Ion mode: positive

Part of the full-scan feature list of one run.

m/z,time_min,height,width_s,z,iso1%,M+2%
519.151,6.98,9.1e0,3,-,-,-
117.972,6.99,7.8e0,3,-,-,-
141.968,7.00,6.1e1,8,-,-,-
171.999,7.01,2.1e1,3,-,-,-
139.984,7.01,1.2e1,4,-,-,-
111.989,7.03,3.2e1,4,-,-,-
599.315,7.04,6.8e1,3,-,-,-
110.022,7.04,2.2e1,9,-,-,-
831.270,7.04,1.1e1,4,-,-,-
128.955,7.06,6.6e1,6,-,-,-
143.980,7.06,9.8e0,5,-,-,-
236.948,7.07,7.1e0,5,-,-,-
112.957,7.09,1.0e1,3,-,-,-
1463.336,7.10,9.1e0,5,-,-,-
714.084,7.11,5.3e1,6,-,-,-
715.221,7.11,2.6e1,3,-,-,-
111.982,7.11,2.3e1,7,-,-,-
114.970,7.12,1.4e1,5,-,-,-
908.303,7.15,2.5e1,3,-,-,-
366.132,7.16,1.0e1,4,-,-,-
693.341,7.17,1.2e1,5,-,-,-
385.154,7.18,1.0e2,5,1,29,-
149.137,7.19,1.0e2,5,1,13,-
360.282,7.19,6.9e1,4,-,-,-
135.119,7.19,2.9e1,5,-,-,-
239.181,7.19,2.8e1,3,-,-,-
362.144,7.19,2.3e1,5,-,-,-
121.101,7.19,1.8e1,5,-,-,-
179.154,7.19,1.3e1,5,-,-,-
266.064,7.20,1.1e2,7,-,-,-
100.512,7.20,2.1e1,4,-,-,-
266.069,7.20,1.2e2,7,-,-,-
307.093,7.20,7.2e1,9,-,-,-
346.265,7.20,6.4e1,8,-,-,-
177.137,7.20,5.7e1,3,-,-,-
235.176,7.20,5.4e1,3,-,-,-
708.384,7.20,4.5e1,4,-,-,-
709.377,7.20,3.5e1,4,-,-,-
107.090,7.21,1.9e1,5,-,-,-
676.226,7.22,2.1e1,3,-,-,-
497.154,7.23,1.0e2,9,-,-,-
112.957,7.24,1.5e1,6,-,-,-
141.001,7.24,8.4e0,4,-,-,-
154.992,7.26,2.1e1,5,-,-,-
675.226,7.26,2.4e1,3,-,-,-
149.048,7.27,5.9e0,3,-,-,-
149.947,7.27,5.5e0,4,-,-,-
1461.418,7.28,6.4e1,3,-,-,-
112.014,7.29,5.8e1,6,-,-,-
110.020,7.29,2.2e1,4,-,-,-
806.337,7.29,1.1e1,4,-,-,-
128.955,7.31,7.7e1,10,-,-,-
528.165,7.31,1.2e2,9,-,-,-
659.139,7.32,2.1e1,5,-,-,-
1048.482,7.33,1.4e1,2,-,-,-
115.970,7.34,2.4e1,5,-,-,-
171.994,7.35,2.0e1,10,-,-,-
130.971,7.38,8.3e1,17,-,-,-
169.986,7.38,2.4e1,5,-,-,-
112.016,7.40,4.7e1,8,-,-,-
156.981,7.40,1.5e1,5,-,-,-
111.984,7.42,2.5e1,12,-,-,-
111.021,7.44,1.0e2,96,-,-,-
110.019,7.44,2.6e1,11,-,-,-
127.038,7.44,1.8e1,7,-,-,-
159.975,7.44,1.7e1,4,-,-,-
396.236,7.45,6.1e1,3,-,-,-
165.136,7.46,6.4e1,5,-,-,-
401.184,7.46,5.6e1,5,-,-,-
139.985,7.46,2.0e1,3,-,-,-
397.226,7.46,1.3e1,7,-,-,-
130.972,7.47,8.4e1,9,-,-,-
113.967,7.47,7.5e1,26,-,-,-
100.508,7.47,2.3e1,7,-,-,-
269.183,7.49,3.5e1,4,-,-,-
128.955,7.50,7.5e1,5,-,-,-
114.970,7.50,1.6e1,6,-,-,-
169.984,7.51,2.5e1,5,-,-,-
370.245,7.53,1.0e1,3,-,-,-
1465.382,7.53,9.8e0,5,-,-,-
177.128,7.54,3.2e1,4,-,-,-
115.967,7.54,2.4e1,7,-,-,-
179.140,7.54,1.5e1,4,-,-,-
147.121,7.55,7.8e1,8,-,-,-
357.176,7.55,1.4e1,4,-,-,-
362.300,7.56,4.9e1,5,-,-,-
284.065,7.56,1.4e1,4,-,-,-
165.132,7.57,1.0e2,9,-,-,-
362.293,7.57,5.2e1,8,-,-,-
100.511,7.57,1.6e1,3,-,-,-
267.073,7.58,3.7e1,4,-,-,-
111.524,7.58,6.1e0,3,-,-,-
166.149,7.59,1.5e1,4,-,-,-
307.092,7.59,1.2e2,7,-,-,-
366.157,7.59,9.0e1,7,-,-,-
128.953,7.59,5.5e1,3,-,-,-
213.157,7.60,9.4e1,8,-,-,-
201.009,7.60,1.0e1,5,-,-,-
177.132,7.61,6.4e1,6,-,-,-
135.122,7.61,4.5e1,4,-,-,-
683.481,7.63,1.0e2,8,-,-,-
387.172,7.63,9.7e1,6,-,-,-
196.151,7.63,5.3e1,6,-,-,-
348.288,7.64,6.8e1,4,-,-,-
385.174,7.64,1.2e2,9,-,-,-
133.104,7.64,7.8e1,11,-,-,-
135.118,7.64,7.5e1,11,-,-,-
602.321,7.64,5.5e1,4,-,-,-
597.316,7.64,3.3e1,5,-,-,-
239.078,7.64,1.9e1,5,-,-,-
409.325,7.64,1.5e1,3,-,-,-
109.103,7.64,1.4e1,9,-,-,-
601.328,7.65,1.2e2,6,-,-,-
167.152,7.65,3.8e1,5,-,-,-
280.096,7.65,2.9e1,5,-,-,-
109.109,7.65,1.6e1,4,-,-,-
1285.829,7.65,1.1e1,4,-,-,-
308.099,7.66,1.9e1,3,-,-,-
111.080,7.66,1.7e1,3,-,-,-
198.167,7.67,3.0e1,2,-,-,-
101.068,7.67,1.3e1,6,-,-,-
497.226,7.69,3.5e1,3,-,-,-
143.964,7.69,1.2e1,5,-,-,-
113.099,7.70,1.6e1,6,-,-,-
121.104,7.71,5.2e1,12,-,-,-
273.087,7.73,7.2e1,6,-,-,-
452.226,7.73,6.7e1,4,-,-,-
487.244,7.74,9.0e1,6,-,-,-
137.134,7.74,8.2e1,3,-,-,-
486.242,7.74,4.3e1,6,-,-,-
504.220,7.74,3.7e1,5,-,-,-
467.270,7.74,2.3e1,5,-,-,-
137.137,7.75,7.6e1,10,-,-,-
105.072,7.75,4.3e1,10,-,-,-
272.088,7.75,2.6e1,6,-,-,-
275.081,7.75,1.9e1,8,-,-,-
480.246,7.75,7.0e1,4,-,-,-
107.085,7.75,2.3e1,6,-,-,-
1462.249,7.77,3.7e1,5,-,-,-
566.306,7.77,2.9e1,4,-,-,-
172.000,7.79,2.2e1,5,-,-,-
313.285,7.80,2.5e1,5,-,-,-
112.967,7.80,1.8e1,3,-,-,-
111.523,7.81,1.4e1,7,-,-,-
128.955,7.81,7.8e1,15,-,-,-
165.988,7.82,9.1e0,5,-,-,-
112.017,7.83,4.8e1,6,-,-,-
141.964,7.84,6.8e1,5,-,-,-
1465.270,7.84,9.8e0,4,-,-,-
685.268,7.86,6.1e0,4,-,-,-
139.989,7.86,3.9e1,7,-,-,-
100.510,7.86,2.6e1,14,-,-,-
154.995,7.86,2.3e1,4,-,-,-
109.104,7.86,4.1e0,4,-,-,-
531.301,7.87,5.3e1,2,-,-,-
110.020,7.89,2.5e1,13,-,-,-
351.214,7.89,1.7e1,4,-,-,-
1705.301,7.90,1.4e1,5,-,-,-
145.932,7.90,1.1e1,4,-,-,-
111.982,7.91,3.0e1,9,-,-,-
161.130,7.91,1.4e1,4,-,-,-
576.207,7.91,2.5e1,4,-,-,-
485.272,7.91,1.6e1,3,-,-,-
159.963,7.91,1.3e1,4,-,-,-
303.896,7.91,1.0e1,8,-,-,-
171.997,7.92,2.4e1,8,-,-,-
257.233,7.93,8.1e1,6,-,-,-
139.989,7.93,2.3e1,5,-,-,-
184.993,7.93,2.1e1,7,-,-,-
114.076,7.93,1.1e1,5,-,-,-
172.989,7.93,5.1e0,4,-,-,-
141.967,7.94,6.7e1,6,-,-,-
283.245,7.94,5.5e1,6,-,-,-
313.277,7.94,4.1e1,9,-,-,-
182.981,7.95,3.0e1,3,-,-,-
1186.702,7.95,1.0e1,2,-,-,-
568.315,7.96,5.8e1,5,-,-,-
302.263,7.97,2.5e1,6,-,-,-
154.996,7.97,2.4e1,4,-,-,-
531.299,7.97,1.0e2,7,-,-,-
547.288,7.97,3.3e1,10,-,-,-
100.020,7.97,6.1e0,5,-,-,-
257.230,7.98,7.9e1,5,-,-,-
680.275,7.98,6.0e1,2,-,-,-
569.325,7.98,1.8e1,5,-,-,-
639.250,8.00,9.2e1,7,-,-,-
176.979,8.00,9.1e0,6,-,-,-
781.230,8.00,5.1e0,5,-,-,-
301.258,8.02,1.2e2,8,-,-,-
112.015,8.02,5.8e1,14,-,-,-
115.965,8.02,2.6e1,9,-,-,-
141.961,8.02,5.4e1,3,-,-,-
145.974,8.02,7.2e0,5,-,-,-
111.527,8.04,1.8e1,5,-,-,-
885.281,8.04,1.4e1,4,-,-,-
110.021,8.05,3.0e1,6,-,-,-
114.970,8.05,1.2e1,5,-,-,-
186.961,8.08,5.3e1,5,-,-,-
141.966,8.08,7.3e1,7,-,-,-
114.973,8.08,1.7e1,6,-,-,-
111.519,8.08,1.5e1,4,-,-,-
115.968,8.10,2.8e1,6,-,-,-
1023.473,8.10,1.4e1,6,-,-,-
299.229,8.10,9.6e0,6,-,-,-
140.960,8.10,7.1e0,4,-,-,-
110.018,8.13,2.6e1,7,-,-,-
100.510,8.13,2.5e1,10,-,-,-
111.523,8.13,1.7e1,5,-,-,-
314.304,8.14,6.1e0,4,-,-,-
645.306,8.16,4.9e1,4,-,-,-
117.940,8.17,7.8e0,2,-,-,-
111.986,8.19,3.2e1,7,-,-,-
130.970,8.21,8.0e1,13,-,-,-
646.311,8.22,2.0e1,9,-,-,-
141.968,8.23,7.3e1,4,-,-,-
186.961,8.24,6.2e1,3,-,-,-
154.994,8.24,2.2e1,4,-,-,-
126.963,8.24,1.5e1,4,-,-,-
661.264,8.24,8.1e0,5,-,-,-
128.956,8.26,8.7e1,15,-,-,-
143.967,8.26,2.3e1,8,-,-,-
142.966,8.28,1.4e1,3,-,-,-
140.968,8.28,6.1e0,6,-,-,-
130.972,8.29,8.0e1,4,-,-,-
100.506,8.29,2.6e1,6,-,-,-
142.995,8.29,6.1e0,4,-,-,-
156.980,8.31,1.5e1,6,-,-,-
128.954,8.32,7.3e1,18,-,-,-
313.275,8.32,4.2e1,5,-,-,-
131.978,8.32,5.1e0,4,-,-,-
115.968,8.33,2.8e1,7,-,-,-
142.961,8.33,7.5e0,3,-,-,-
141.964,8.34,7.1e1,13,-,-,-
447.251,8.34,9.1e0,4,-,-,-
193.162,8.35,1.0e1,4,-,-,-
313.287,8.39,3.3e1,6,-,-,-
143.979,8.39,1.8e1,3,-,-,-
636.238,8.39,1.0e1,4,-,-,-
130.970,8.41,8.1e1,19,-,-,-
109.105,8.42,6.5e0,5,-,-,-
181.125,8.43,1.9e1,5,-,-,-
100.964,8.43,5.1e0,6,-,-,-
163.991,8.43,4.1e0,4,-,-,-
154.992,8.44,2.9e1,4,-,-,-
114.978,8.44,1.5e1,2,-,-,-
600.350,8.44,1.4e1,2,-,-,-
112.020,8.45,4.5e1,4,-,-,-
195.142,8.46,6.1e0,4,-,-,-
113.965,8.46,7.4e1,7,-,-,-
117.961,8.47,1.8e1,6,-,-,-
137.981,8.48,7.1e0,4,-,-,-
173.010,8.49,4.3e0,5,-,-,-
129.956,8.51,7.2e0,5,-,-,-
457.216,8.51,3.0e0,4,-,-,-
182.984,8.52,2.4e1,6,-,-,-
114.964,8.52,9.1e0,3,-,-,-
156.981,8.52,2.3e1,7,-,-,-
930.407,8.52,7.1e0,4,-,-,-
139.030,8.52,6.3e0,5,-,-,-
186.960,8.54,7.0e1,4,-,-,-
223.059,8.54,3.4e0,3,-,-,-
143.962,8.55,2.3e1,8,-,-,-
112.958,8.57,1.8e1,7,-,-,-
145.927,8.57,1.3e1,5,-,-,-
114.968,8.57,1.6e1,6,-,-,-
100.012,8.58,7.1e0,6,-,-,-
110.020,8.59,3.9e1,35,-,-,-
337.273,8.59,1.9e1,6,-,-,-
154.992,8.60,3.2e1,4,-,-,-
128.957,8.61,7.4e1,9,-,-,-
184.984,8.61,2.1e1,4,-,-,-
282.907,8.61,5.1e0,4,-,-,-
101.006,8.61,4.1e0,4,-,-,-
141.965,8.62,7.5e1,10,-,-,-
159.979,8.62,1.3e1,4,-,-,-
112.975,8.63,1.3e1,5,-,-,-
110.520,8.63,5.1e0,4,-,-,-
100.508,8.63,2.7e1,19,-,-,-
113.024,8.65,1.0e1,3,-,-,-
114.069,8.65,7.1e0,8,-,-,-
223.995,8.65,5.7e0,5,-,-,-
186.964,8.66,6.8e1,4,1,8,-
265.104,8.66,3.0e1,5,-,-,-
208.953,8.66,5.1e0,5,-,-,-
169.987,8.67,2.4e1,3,-,-,-
274.859,8.67,5.1e0,4,-,-,-
114.086,8.68,5.1e0,3,-,-,-
101.505,8.68,6.1e0,6,-,-,-
258.887,8.69,1.5e1,6,-,-,-
115.968,8.72,2.9e1,4,-,-,-
187.977,8.73,7.1e0,3,-,-,-
111.983,8.74,3.7e1,6,-,-,-
100.010,8.74,9.9e0,4,-,-,-
113.023,8.74,9.1e0,3,-,-,-
144.995,8.74,7.1e0,3,-,-,-
256.908,8.76,5.5e0,3,-,-,-
169.982,8.77,2.9e1,8,-,-,-
111.519,8.77,1.8e1,5,-,-,-
127.968,8.77,6.1e0,13,-,-,-
114.966,8.78,1.2e1,3,-,-,-
497.287,8.78,6.1e0,4,-,-,-
1310.280,8.78,4.1e0,4,-,-,-
186.964,8.81,6.0e1,6,-,-,-
128.953,8.82,6.8e1,4,-,-,-
185.985,8.83,6.1e0,5,-,-,-
171.158,8.84,8.1e0,5,-,-,-
153.971,8.86,1.6e1,3,-,-,-
1462.537,8.86,7.1e0,5,-,-,-
113.967,8.87,8.9e1,35,-,-,-
337.281,8.87,1.7e1,4,-,-,-
303.889,8.87,1.1e1,6,-,-,-
137.987,8.88,7.6e0,3,-,-,-
143.963,8.89,2.2e1,10,-,-,-
110.518,8.89,6.9e0,7,-,-,-
111.524,8.90,2.0e1,5,-,-,-
277.201,8.90,1.4e1,6,-,-,-
145.977,8.90,6.3e0,5,-,-,-
100.014,8.91,8.1e0,6,-,-,-
243.882,8.91,8.1e0,6,-,-,-
163.996,8.91,6.1e0,4,-,-,-
110.020,8.92,3.8e1,12,-,-,-
139.995,8.94,3.0e1,8,-,-,-
131.971,8.95,7.1e0,3,-,-,-
163.990,8.95,5.1e0,4,-,-,-
141.962,8.96,7.0e1,9,-,-,-
241.891,8.96,3.3e1,6,-,-,-
117.957,8.96,1.2e1,5,-,-,-
112.518,8.97,1.2e1,7,-,-,-
115.962,8.98,1.9e1,9,-,-,-
126.973,8.98,9.1e0,9,-,-,-
128.956,8.99,8.0e1,20,-,-,-
491.234,9.00,3.0e0,5,-,-,-
111.518,9.01,2.4e1,6,-,-,-
117.952,9.01,7.2e0,5,-,-,-
275.898,9.01,8.1e0,4,-,-,-
110.523,9.01,8.1e0,6,-,-,-
101.076,9.01,7.1e0,7,-,-,-
143.955,9.02,1.1e1,4,-,-,-
114.974,9.02,1.0e1,3,-,-,-
1467.323,9.02,4.1e0,4,-,-,-
182.988,9.03,2.8e1,4,-,-,-
172.992,9.03,9.4e0,4,-,-,-
419.230,9.05,8.1e1,3,-,-,-
110.018,9.06,3.0e1,5,-,-,-
139.989,9.06,2.4e1,6,-,-,-
106.074,9.06,1.7e1,6,-,-,-
248.007,9.06,1.1e1,6,-,-,-
141.966,9.08,6.9e1,7,-,-,-
440.108,9.08,2.4e1,4,-,-,-
127.041,9.08,1.5e1,5,-,-,-
410.171,9.09,1.1e2,10,-,-,-
405.220,9.09,9.6e1,4,-,-,-
487.111,9.09,4.5e1,4,-,-,-
130.972,9.10,6.6e1,5,-,-,-
474.249,9.10,2.6e1,6,-,-,-
169.988,9.10,2.4e1,7,-,-,-
129.051,9.10,1.9e1,6,-,-,-
154.990,9.11,2.4e1,6,-,-,-
112.960,9.11,2.0e1,9,-,-,-
111.986,9.12,2.6e1,7,-,-,-
281.111,9.12,7.6e1,9,-,-,-
186.963,9.12,6.0e1,8,-,-,-
390.181,9.12,1.4e1,3,-,-,-
171.996,9.13,1.8e1,7,-,-,-
153.988,9.14,1.0e1,6,-,-,-
172.982,9.14,9.4e0,4,-,-,-
411.171,9.15,2.4e1,5,-,-,-
114.969,9.15,1.1e1,5,-,-,-
484.106,9.15,5.8e0,5,-,-,-
110.521,9.15,5.5e0,5,-,-,-
466.224,9.16,1.2e2,9,-,-,-
419.234,9.16,9.1e1,9,-,-,-
321.057,9.16,1.3e1,5,-,-,-
389.196,9.17,8.2e1,4,-,-,-
110.016,9.17,3.3e1,3,-,-,-
391.302,9.17,1.4e1,8,-,-,-
102.092,9.17,9.1e0,4,-,-,-
586.018,9.17,6.1e0,4,-,-,-
405.214,9.18,1.1e2,7,-,-,-
119.047,9.18,1.4e1,3,-,-,-
425.145,9.19,5.9e1,4,-,-,-
204.973,9.19,6.1e0,3,-,-,-
112.515,9.20,1.2e1,8,-,-,-
119.052,9.22,9.1e0,3,-,-,-
102.090,9.22,7.1e0,4,-,-,-
113.964,9.25,7.3e1,10,-,-,-
186.962,9.25,7.0e1,4,-,-,-
114.971,9.27,1.6e1,2,-,-,-
154.997,9.28,3.0e1,6,-,-,-
130.971,9.28,6.9e1,5,-,-,-
155.986,9.29,6.3e0,4,-,-,-
100.016,9.31,6.1e0,5,-,-,-
126.956,9.32,5.2e0,4,-,-,-
303.900,9.33,1.3e1,5,-,-,-
139.989,9.34,2.7e1,4,-,-,-
111.520,9.34,1.9e1,4,-,-,-
145.940,9.35,2.0e1,4,-,-,-
144.983,9.36,7.1e0,4,-,-,-
166.001,9.36,6.1e0,4,-,-,-
100.512,9.37,2.7e1,8,-,-,-
